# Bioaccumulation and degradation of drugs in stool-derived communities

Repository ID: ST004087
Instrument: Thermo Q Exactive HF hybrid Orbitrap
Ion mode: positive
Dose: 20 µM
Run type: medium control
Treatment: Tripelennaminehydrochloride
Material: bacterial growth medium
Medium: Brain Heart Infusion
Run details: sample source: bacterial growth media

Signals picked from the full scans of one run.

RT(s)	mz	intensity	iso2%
63	79.0244	4.6e5	-
63	79.0255	4.1e5	-
63	375.2604	3.8e5	-
63	161.0922	3.6e5	-
63	259.1076	1.2e6	-
63	215.1223	1.0e6	-
63	456.3181	9.4e5	-
63	212.1281	7.6e5	-
63	228.0867	7.2e5	-
63	274.1761	6.0e5	-
64	245.1496	2.2e6	-
64	277.0854	3.7e5	-
64	184.0968	1.2e6	-
64	171.1492	8.4e5	-
64	465.1070	6.1e5	-
64	243.1129	4.8e5	-
64	197.0380	3.9e5	-
64	144.1383	3.7e5	-
65	146.1176	2.1e6	-
65	139.0502	1.3e6	-
65	217.1183	7.4e5	-
65	188.0918	7.0e5	-
65	223.1077	5.2e5	-
65	299.1602	4.1e5	-
65	205.0971	3.7e5	-
65	429.2606	3.2e5	-
65	314.0902	3.2e5	-
65	363.0748	7.8e5	-
65	522.1648	6.6e5	-
65	79.0094	3.9e5	-
65	197.0923	2.9e6	-
65	277.1184	1.5e6	-
65	440.2143	1.3e6	-
65	79.0349	4.3e5	-
66	507.1175	1.5e6	-
66	345.1658	7.9e5	-
66	229.0641	6.8e5	-
66	222.0795	6.3e5	-
66	283.1290	5.3e5	-
66	198.0752	3.5e5	-
66	228.0996	3.4e5	-
66	465.2114	3.4e5	-
66	127.0867	3.2e5	-
66	322.0485	3.7e6	-
66	453.1981	3.3e6	-
66	449.2370	1.7e6	-
66	249.0845	1.6e6	-
66	236.1006	9.1e5	-
66	128.1071	9.1e5	-
66	158.1288	5.9e5	-
66	281.0220	3.7e5	-
67	163.1230	3.4e6	-
67	186.1237	2.0e6	-
67	258.1336	5.9e5	-
67	473.2607	4.5e5	-
67	541.1052	5.6e5	-
67	230.1371	4.3e5	-
67	185.0709	3.5e5	-
68	60.0449	2.9e6	-
68	214.1073	5.9e5	-
68	472.1861	3.5e5	-
68	217.1336	3.2e5	-
68	261.0904	2.9e6	-
68	356.0362	7.5e5	-
68	240.1343	5.0e5	-
68	268.0727	4.9e5	-
68	198.1237	3.6e6	-
68	234.0849	3.2e6	-
68	229.1332	3.1e6	-
68	438.1984	1.7e6	-
68	460.1804	6.5e5	-
68	509.1334	5.3e5	-
68	72.0449	3.8e5	-
69	105.0661	7.8e5	-
69	492.1177	7.7e5	-
69	243.1487	5.4e5	-
69	198.0874	4.7e5	-
69	365.0908	3.6e5	-
69	74.0969	4.3e6	-
69	526.1055	7.5e5	-
69	279.0831	4.2e5	-
70	84.0448	6.8e5	-
70	355.1864	4.0e5	-
70	247.1111	2.7e6	-
70	324.0641	1.3e6	-
70	176.0917	1.1e6	-
70	129.0659	1.0e6	-
70	213.1002	7.9e5	-
70	494.1339	6.5e5	-
70	232.0829	5.4e5	-
70	235.0883	4.1e5	-
70	153.0659	2.1e6	-
70	100.0396	1.6e6	-
70	253.1181	8.3e5	-
70	181.0794	7.9e5	-
70	116.1072	7.6e5	-
70	136.0428	6.2e5	-
70	117.0660	4.3e5	-
71	166.0975	2.9e6	-
71	152.0706	1.4e6	-
71	233.1132	1.0e6	-
71	193.0584	1.0e6	-
71	404.1541	6.0e5	-
71	250.0589	4.1e5	-
71	173.1074	3.7e5	-
71	289.1547	3.7e5	-
71	281.1068	3.4e5	-
71	371.2289	3.2e5	-
71	423.1988	8.3e5	-
71	271.1764	6.3e5	-
72	248.1007	2.1e6	-
72	477.1181	9.1e5	-
72	212.1146	3.9e5	-
72	264.0744	3.9e5	-
72	74.0969	4.6e6	-
72	312.0277	1.2e6	-
72	182.1005	7.5e5	-
72	213.0871	7.0e5	-
72	445.1807	5.2e5	-
72	156.1384	4.6e5	-
72	303.1483	3.8e5	-
72	247.1005	3.5e5	-
72	215.1179	1.8e6	-
72	307.0488	1.1e6	-
72	251.1755	6.8e5	-
72	509.2120	4.2e5	-
72	61.2742	4.1e5	-
72	487.2300	4.1e5	-
73	60.0449	2.7e6	-
73	190.0975	3.4e5	-
73	282.1197	4.3e6	-
73	267.0775	3.4e6	5
73	283.0514	9.5e5	-
73	185.1114	9.0e5	-
73	206.0561	6.4e5	-
73	61.2732	6.0e5	-
74	290.1533	4.3e6	6
74	138.1107	2.8e6	-
74	263.1238	1.3e6	-
74	250.1162	8.3e5	-
74	542.2042	3.3e5	-
74	216.1213	3.2e5	-
75	293.1132	2.4e6	-
75	260.1057	1.5e6	-
75	227.0850	3.3e5	-
75	95.0607	3.9e5	-
75	86.0604	2.1e6	-
75	139.1230	1.3e6	-
75	235.1079	4.0e5	-
75	278.1865	3.8e5	-
75	182.0925	3.7e5	-
75	145.0608	3.2e5	-
76	376.0591	6.1e5	-
76	231.0799	5.7e5	-
76	111.0919	4.5e6	-
76	321.1922	1.1e6	-
76	156.1132	1.0e6	-
76	314.0902	8.8e5	-
76	156.0656	3.4e5	-
76	314.1710	3.2e5	-
77	298.1163	4.1e6	-
77	177.1387	7.0e5	-
77	295.1111	5.9e5	-
77	573.2434	3.9e5	-
77	214.1338	7.9e5	-
77	222.0874	7.5e5	-
77	69.0328	4.9e5	-
77	323.1117	4.0e5	-
77	120.0810	2.6e6	-
77	211.1078	1.9e6	-
77	127.0391	1.5e6	-
77	311.0737	7.9e5	-
77	239.1391	7.8e5	-
77	146.0812	3.8e5	-
77	160.0969	3.7e5	-
77	69.0340	3.5e5	-
78	60.0449	3.0e6	-
78	81.0174	2.2e6	-
78	169.0584	1.9e6	-
78	281.1859	3.6e5	-
78	333.2023	3.6e5	-
78	166.0864	4.0e6	-
78	242.0222	3.6e5	-
79	230.1024	1.7e6	-
79	166.1339	7.8e5	-
79	260.1122	5.6e5	-
79	167.0638	4.4e5	-
79	210.1238	3.6e5	-
79	301.1296	4.3e6	-
79	132.0657	1.0e6	-
79	284.1031	3.7e5	-
80	259.1289	5.5e5	-
80	227.0113	4.8e5	-
80	140.0529	3.7e5	-
80	344.0541	3.6e5	-
80	159.0765	3.3e5	-
80	446.1957	1.3e6	-
80	239.1754	7.8e5	-
80	233.1285	3.6e5	-
80	202.1067	3.2e5	-
80	195.1129	1.3e6	-
81	241.1547	2.2e6	-
81	144.0656	5.4e5	-
81	263.1055	4.3e5	-
81	223.1441	1.7e6	-
81	159.0916	6.3e5	-
81	224.0918	5.4e5	-
81	168.0478	4.3e5	-
82	201.1234	1.8e6	-
82	181.1335	1.7e6	-
82	207.1241	6.7e5	-
82	316.1867	1.4e6	-
83	197.0921	1.1e6	-
83	364.1849	6.2e5	-
83	338.1689	5.0e5	-
83	102.0553	4.2e5	-
83	228.0849	4.0e5	-
83	172.0969	6.5e5	-
84	136.0618	8.7e5	-
84	125.1075	8.3e5	-
84	143.0816	5.0e5	-
84	286.1761	4.1e5	-
84	568.2975	3.9e5	-
84	292.1181	3.3e5	-
84	161.0921	2.7e6	-
84	190.1074	1.6e6	-
84	249.0845	8.4e5	-
84	169.1336	8.0e5	-
84	60.0449	2.7e6	-
85	86.0968	3.8e6	-
85	201.1023	2.1e6	-
85	115.0868	8.4e5	-
85	257.1133	6.5e5	-
85	180.0880	5.4e5	-
85	253.1912	4.7e5	-
85	223.1077	3.4e5	-
85	252.1092	4.3e6	-
85	322.0486	1.6e6	-
85	397.2447	8.9e5	-
85	251.1027	7.2e5	-
85	507.1175	7.0e5	-
85	565.5666	3.7e5	-
85	363.0751	3.4e5	-
85	203.1026	3.2e5	-
86	492.1178	9.7e5	-
86	453.2708	4.2e5	-
87	299.0325	4.0e5	-
87	125.0711	4.0e6	-
87	197.1729	2.6e6	-
87	250.0589	7.4e5	-
87	316.1292	1.4e6	-
87	273.1598	4.1e5	-
87	254.1024	3.3e5	-
88	193.1336	1.0e6	-
88	384.3473	6.4e5	-
88	125.0711	4.1e6	-
88	142.0975	9.0e5	-
88	228.1958	3.8e5	-
89	128.0820	3.1e6	-
89	435.2215	1.5e6	-
89	127.0615	7.4e5	-
89	430.2666	6.1e5	-
89	338.3417	4.6e5	-
89	445.1807	4.3e5	-
89	246.1124	1.2e6	-
89	240.0843	5.6e5	-
89	215.1024	1.6e6	-
89	110.0351	8.8e5	-
89	232.1189	4.7e5	-
90	218.1023	4.5e6	-
90	413.2396	1.9e6	-
90	312.0277	1.2e6	-
90	213.1002	7.3e5	-
90	395.1594	6.6e5	-
90	186.0760	5.8e5	-
90	537.5354	4.2e5	-
90	353.0541	3.3e5	-
90	200.0918	1.4e6	-
90	222.0197	9.4e5	-
90	390.2022	4.3e5	-
90	417.1414	4.1e5	-
91	206.0458	1.9e6	-
91	225.1598	1.3e6	-
91	222.0872	4.6e5	-
91	74.0970	4.4e6	-
91	248.1024	1.2e6	-
91	307.1500	6.7e5	-
91	287.1752	3.4e5	-
92	60.0449	2.8e6	-
92	454.2301	3.2e5	-
92	198.0874	7.1e5	-
93	118.1228	1.6e6	-
93	178.0975	1.6e6	-
93	127.0391	1.1e6	-
93	572.3078	8.4e5	-
93	287.1635	6.3e5	-
93	183.0764	5.2e5	-
93	104.1073	4.4e6	-
93	312.1343	2.1e6	-
93	181.0608	1.3e6	-
93	218.0846	8.4e5	-
93	428.1520	4.1e5	-
94	142.1227	1.2e6	-
94	154.0499	4.3e5	-
94	130.0864	3.7e6	-
94	154.0863	3.0e6	-
94	191.0485	2.9e6	-
94	94.0655	2.7e6	-
94	145.0761	1.4e6	-
94	229.1222	9.3e5	-
94	426.1906	8.1e5	-
94	150.0914	7.7e5	-
94	125.0904	7.4e5	-
94	224.9958	6.7e5	-
94	61.2732	4.2e5	-
94	268.1488	3.9e5	-
95	74.0971	3.6e6	-
95	290.1533	1.8e6	-
95	230.0482	1.5e6	-
95	181.0972	1.5e6	-
95	267.0775	1.2e6	-
95	107.0705	8.5e5	-
95	158.1540	5.4e5	-
95	558.2923	4.6e5	-
95	433.1752	3.7e5	-
95	174.0762	3.2e5	-
95	202.1438	3.4e5	-
96	154.0975	2.1e6	-
96	121.0762	1.8e6	-
96	225.1233	9.3e5	-
96	332.2003	9.0e5	-
96	71.0860	4.7e5	-
96	202.1802	4.7e5	-
96	273.1235	4.5e5	-
96	267.1453	3.2e6	-
96	237.1598	1.6e6	-
96	98.0968	1.6e6	-
96	130.1227	9.8e5	-
96	144.1020	9.1e5	-
96	366.1849	7.9e5	-
96	134.0965	5.3e5	-
96	151.1230	3.9e5	-
96	196.0970	3.4e5	-
96	305.1529	3.4e5	-
96	215.9954	5.2e5	-
96	269.1609	3.2e5	-
97	94.0655	4.2e6	-
97	101.1076	1.1e6	-
97	319.1184	2.1e6	-
97	212.1282	1.2e6	-
97	380.1499	1.1e6	-
97	138.0914	8.5e5	-
97	185.0922	6.0e5	-
97	263.1503	4.5e5	-
97	361.1734	4.2e5	-
97	195.1228	4.0e5	-
97	256.1180	3.9e5	-
97	310.1760	3.4e5	-
98	148.0968	3.6e6	-
98	141.1023	3.1e6	-
98	211.1077	2.0e6	13
98	195.1493	1.8e6	-
98	570.3136	1.6e6	-
98	623.3402	1.0e6	-
98	257.1283	9.1e5	-
98	417.0955	8.6e5	-
98	259.1440	8.3e5	-
98	271.1660	7.8e5	-
98	228.1343	7.6e5	-
98	439.2553	6.7e5	-
98	265.1175	6.5e5	-
98	248.1127	6.3e5	-
98	373.2447	6.2e5	-
98	288.1916	5.8e5	-
98	345.2135	4.8e5	-
98	192.1495	4.4e5	-
98	374.2287	3.8e5	-
98	138.1026	3.7e5	-
98	449.2755	3.6e5	-
98	323.1239	3.3e5	-
98	463.2413	2.0e6	-
98	360.2130	6.3e5	-
98	204.0868	5.4e5	-
98	287.0696	4.5e5	-
98	379.1064	4.3e5	-
98	350.1690	4.0e5	-
98	236.1646	3.7e5	-
98	60.0449	3.8e6	-
98	154.1057	5.6e5	-
98	250.1286	3.6e5	-
98	645.3215	3.4e5	-
98	135.6178	3.4e5	-
99	86.0968	3.6e6	-
99	140.0819	2.0e6	-
99	338.0797	1.4e6	-
99	209.1285	9.8e5	-
99	232.1446	9.1e5	-
99	374.1743	7.5e5	-
99	230.1400	6.5e5	-
99	592.2951	3.8e5	-
